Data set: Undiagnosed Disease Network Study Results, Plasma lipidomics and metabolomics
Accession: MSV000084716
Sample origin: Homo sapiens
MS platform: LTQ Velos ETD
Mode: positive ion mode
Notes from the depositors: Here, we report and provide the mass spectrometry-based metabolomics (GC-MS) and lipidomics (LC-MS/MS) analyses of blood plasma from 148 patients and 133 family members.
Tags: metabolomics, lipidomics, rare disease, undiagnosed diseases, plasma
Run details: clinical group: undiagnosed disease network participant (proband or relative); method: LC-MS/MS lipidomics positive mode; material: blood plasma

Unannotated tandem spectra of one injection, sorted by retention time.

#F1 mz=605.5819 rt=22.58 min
588.499 (100), 299.171 (98), 570.464 (79), 346.271 (75), 587.667 (29), 569.499 (8), 264.239 (7), 345.305 (5), 265.309 (4), 300.252 (3)

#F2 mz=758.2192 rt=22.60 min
184.073 (100), 281.051 (60), 341.017 (44), 221.084 (28), 415.036 (27), 149.045 (27), 299.061 (26), 355.069 (22), 359.028 (20), 147.065 (16), 225.043 (12), 326.965 (10), 207.032 (8), 429.088 (7), 285.009 (6), 344.976 (6), 239.095 (5), 266.999 (5), 475.003 (4), 598.590 (3)

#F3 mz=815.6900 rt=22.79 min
184.015 (100), 185.035 (25), 797.664 (22), 186.001 (8)

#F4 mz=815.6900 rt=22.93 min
184.031 (100), 185.020 (29), 797.665 (21), 186.087 (10)

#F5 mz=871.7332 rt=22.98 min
812.527 (100), 813.506 (62), 688.627 (50), 268.107 (47), 597.493 (21), 728.793 (19), 787.592 (18), 854.830 (17), 825.615 (16), 752.599 (14), 269.046 (14), 855.833 (13), 747.709 (12), 824.265 (12), 826.627 (11), 686.616 (8), 242.227 (8), 764.378 (7), 811.573 (7), 681.363 (6), 818.571 (6), 864.418 (5)

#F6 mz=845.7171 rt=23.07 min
183.983 (100), 815.668 (80), 836.479 (74), 786.902 (45), 827.516 (43), 683.654 (43), 787.603 (42), 630.572 (35), 837.086 (31), 676.043 (27), 785.559 (26), 268.076 (25), 816.717 (23), 705.541 (19), 518.711 (17), 681.280 (15), 740.261 (14), 465.307 (13), 606.641 (13), 186.183 (11), 612.513 (11), 529.797 (11)

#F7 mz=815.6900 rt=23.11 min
184.006 (100), 184.985 (26), 797.706 (19), 186.002 (10)

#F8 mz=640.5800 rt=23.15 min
623.462 (100), 340.202 (100), 605.474 (97), 341.222 (72), 339.203 (52), 622.629 (8), 604.594 (4)

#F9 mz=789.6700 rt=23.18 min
184.032 (100), 185.032 (20), 771.636 (14), 186.056 (5), 770.652 (4)

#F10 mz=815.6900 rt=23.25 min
184.049 (100), 185.017 (19), 797.663 (14), 186.052 (5)

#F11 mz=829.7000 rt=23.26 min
183.961 (100), 184.945 (26), 811.569 (23), 185.951 (8)

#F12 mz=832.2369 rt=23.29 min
355.069 (100), 281.051 (53), 221.084 (49), 341.017 (29), 149.045 (24), 299.061 (24), 415.036 (22), 285.009 (15), 147.065 (14), 359.028 (14), 266.999 (14), 400.984 (13), 225.043 (12), 239.095 (9), 207.032 (8), 326.965 (8), 429.088 (6), 344.976 (6), 184.073 (5)
